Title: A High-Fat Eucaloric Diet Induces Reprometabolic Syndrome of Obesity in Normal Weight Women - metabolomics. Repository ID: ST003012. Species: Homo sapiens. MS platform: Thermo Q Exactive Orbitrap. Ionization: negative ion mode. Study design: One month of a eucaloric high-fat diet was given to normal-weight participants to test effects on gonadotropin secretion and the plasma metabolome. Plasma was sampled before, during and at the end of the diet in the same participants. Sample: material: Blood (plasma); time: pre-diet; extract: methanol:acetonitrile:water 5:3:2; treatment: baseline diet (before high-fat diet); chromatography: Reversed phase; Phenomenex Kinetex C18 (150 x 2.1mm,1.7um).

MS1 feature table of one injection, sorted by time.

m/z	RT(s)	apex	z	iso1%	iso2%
68.062	179	2.4e5	-	-	-
449.364	179	2.3e5	-	-	-
521.334	179	2.3e5	-	-	-
443.357	179	2.2e5	-	-	-
282.236	179	2.0e5	-	-	-
67.950	179	1.9e5	-	-	-
317.226	179	1.9e5	-	-	-
511.401	179	1.8e5	-	-	-
379.297	179	1.5e5	-	-	-
862.554	179	1.3e5	-	-	-
517.390	179	1.1e5	-	-	-
392.284	179	8.8e4	-	-	-
557.458	179	8.1e4	-	-	-
349.236	179	3.6e5	-	-	-
363.252	179	3.4e5	-	-	-
341.270	179	1.6e5	-	-	-
133.943	179	1.3e5	-	-	-
116.934	179	1.1e5	-	-	-
400.297	180	1.6e5	-	-	-
418.308	180	1.1e5	-	-	-
263.105	180	9.5e4	-	-	-
174.066	180	2.1e5	-	-	-
231.100	180	1.7e5	-	-	-
265.121	180	1.6e5	-	-	-
292.132	180	1.5e5	-	-	-
92.032	180	1.3e5	-	-	-
213.078	180	1.3e5	-	-	-
172.051	180	1.3e5	-	-	-
290.116	180	1.2e5	-	-	-
106.046	180	1.2e5	-	-	-
284.127	180	1.2e5	-	-	-
242.176	180	1.1e5	-	-	-
137.082	180	1.1e5	-	-	-
152.082	180	1.0e5	-	-	-
141.029	180	1.0e5	-	-	-
174.086	180	1.0e5	-	-	-
253.104	180	9.2e4	-	-	-
185.066	180	8.4e4	-	-	-
145.038	180	8.2e4	-	-	-
898.492	180	7.7e4	-	-	-
203.068	180	7.4e4	-	-	-
160.051	180	3.9e5	-	-	-
204.089	180	3.4e5	-	-	-
214.073	180	3.4e5	-	-	-
243.100	180	3.2e5	-	-	-
228.089	180	2.8e5	-	-	-
149.082	180	2.6e5	-	-	-
187.081	180	2.3e5	-	-	-
230.105	180	2.0e5	-	-	-
178.073	180	1.5e5	-	-	-
232.084	180	1.4e5	-	-	-
268.095	180	1.2e5	-	-	-
265.096	180	1.2e5	-	-	-
77.013	180	1.1e5	-	-	-
364.256	180	1.0e5	-	-	-
245.116	180	9.2e4	-	-	-
151.070	180	8.9e4	-	-	-
162.086	180	8.3e4	-	-	-
106.036	181	4.2e5	-	-	-
591.464	181	1.2e5	-	-	-
128.009	181	8.6e4	-	-	-
702.543	181	8.1e4	-	-	-
389.330	181	1.3e5	-	-	-
407.266	181	7.0e4	-	-	-
612.386	182	2.4e5	-	-	-
842.584	182	1.7e5	-	-	-
451.325	182	1.6e5	-	-	-
688.582	182	1.3e5	-	-	-
375.269	182	1.2e5	-	-	-
389.289	182	1.2e5	-	-	-
867.596	182	1.0e5	-	-	-
97.328	182	8.0e4	-	-	-
804.577	182	7.9e4	-	-	-
677.450	182	7.3e4	-	-	-
119.035	182	3.0e5	-	-	-
780.576	182	9.8e4	-	-	-
509.362	182	7.5e4	-	-	-
159.942	182	6.9e4	-	-	-
267.233	182	1.8e5	-	-	-
535.353	182	8.9e4	-	-	-
717.528	182	8.8e4	-	-	-
144.019	182	8.5e4	-	-	-
671.298	182	7.1e4	-	-	-
389.344	182	6.9e4	-	-	-
658.337	182	6.6e4	-	-	-
479.374	183	9.5e4	-	-	-
133.014	183	9.6e4	-	-	-
167.020	183	8.8e4	-	-	-
124.058	183	7.3e4	-	-	-
258.100	183	5.4e4	-	-	-
598.371	183	1.7e5	-	-	-
702.597	183	1.6e5	-	-	-
792.579	183	1.3e5	-	-	-
580.361	183	1.1e5	-	-	-
898.491	183	1.0e5	-	-	-
761.561	183	6.3e4	-	-	-
73.028	184	9.1e4	-	-	-
239.068	184	7.1e4	-	-	-
818.592	184	1.2e5	-	-	-
100.925	184	8.3e4	-	-	-
852.577	184	1.0e5	1	68	-
557.458	184	5.8e4	-	-	-
119.035	185	3.7e5	-	-	-
493.390	185	1.9e5	-	-	-
227.201	185	1.4e5	-	-	-
657.335	185	1.3e5	-	-	-
765.556	185	1.0e5	-	-	-
613.385	185	9.0e4	-	-	-
389.275	185	8.9e4	-	-	-
298.156	185	8.5e4	-	-	-
154.040	185	8.4e4	-	-	-
224.069	185	8.3e4	-	-	-
862.554	185	7.4e4	-	-	-
140.024	185	7.1e4	-	-	-
151.070	185	6.9e4	-	-	-
389.283	185	1.6e5	-	-	-
307.143	185	1.5e5	-	-	-
236.094	185	1.5e5	-	-	-
145.059	185	1.3e5	-	-	-
201.097	185	1.2e5	-	-	-
294.111	185	1.1e5	-	-	-
206.076	185	9.3e4	-	-	-
277.185	185	8.9e4	-	-	-
617.483	185	8.6e4	-	-	-
213.078	185	8.4e4	-	-	-
115.075	185	8.3e4	-	-	-
280.096	185	7.8e4	-	-	-
392.320	185	6.8e4	-	-	-
273.111	185	6.5e4	-	-	-
101.034	186	8.9e4	-	-	-
509.362	186	8.2e4	-	-	-
201.906	186	7.2e4	-	-	-
147.055	186	7.0e4	-	-	-
112.039	186	6.8e4	-	-	-
72.008	186	6.4e4	-	-	-
315.254	186	7.1e4	-	-	-
540.436	187	1.0e5	-	-	-
160.936	187	8.6e4	-	-	-
341.270	187	8.4e4	-	-	-
474.388	187	7.9e4	-	-	-
279.233	187	7.8e4	-	-	-
775.549	187	7.5e4	-	-	-
669.299	187	7.2e4	-	-	-
116.034	187	7.2e4	-	-	-
116.937	187	6.9e4	-	-	-
163.098	187	6.2e4	-	-	-
521.389	187	8.4e4	-	-	-
256.846	187	8.3e4	-	-	-
491.375	187	1.5e5	-	-	-
117.931	187	1.1e5	-	-	-
672.353	187	9.7e4	-	-	-
535.406	188	9.0e4	-	-	-
785.671	188	1.2e5	1	78	-
365.219	188	9.7e4	-	-	-
309.174	188	8.5e4	-	-	-
201.097	188	6.9e4	-	-	-
106.036	188	3.9e5	-	-	-
535.410	188	8.9e4	-	-	-
246.100	188	8.5e4	-	-	-
211.081	188	7.5e4	-	-	-
207.088	188	7.3e4	-	-	-
93.019	188	6.8e4	-	-	-
160.937	188	6.4e4	-	-	-
752.554	188	5.9e4	-	-	-
296.127	189	9.3e4	-	-	-
137.071	189	9.3e4	-	-	-
557.458	189	8.1e4	-	-	-
163.025	190	1.7e5	-	-	-
121.014	190	9.2e4	-	-	-
175.025	190	7.7e4	-	-	-
132.030	190	7.4e4	-	-	-
159.999	190	9.2e4	-	-	-
204.052	190	8.4e4	-	-	-
351.203	190	6.8e4	-	-	-
599.545	190	1.8e5	-	-	-
185.066	190	1.2e5	-	-	-
240.089	190	1.1e5	-	-	-
124.998	190	1.1e5	-	-	-
117.931	190	9.4e4	-	-	-
259.095	190	9.3e4	-	-	-
112.014	190	6.7e4	-	-	-
66.016	190	6.3e4	-	-	-
149.035	190	6.0e4	-	-	-
417.323	191	1.9e5	-	-	-
318.122	191	8.9e4	-	-	-
451.326	191	8.9e4	-	-	-
213.097	191	8.2e4	-	-	-
168.077	191	8.0e4	-	-	-
151.070	191	7.4e4	-	-	-
116.923	191	3.8e5	-	-	-
160.087	191	8.1e4	-	-	-
192.088	191	8.0e4	-	-	-
140.024	191	6.6e4	-	-	-
702.544	191	5.7e4	-	-	-
112.039	191	5.6e4	-	-	-
119.035	192	4.0e5	-	-	-
116.924	192	4.0e5	-	-	-
290.116	192	1.3e5	-	-	-
185.070	192	1.1e5	-	-	-
145.038	192	1.0e5	-	-	-
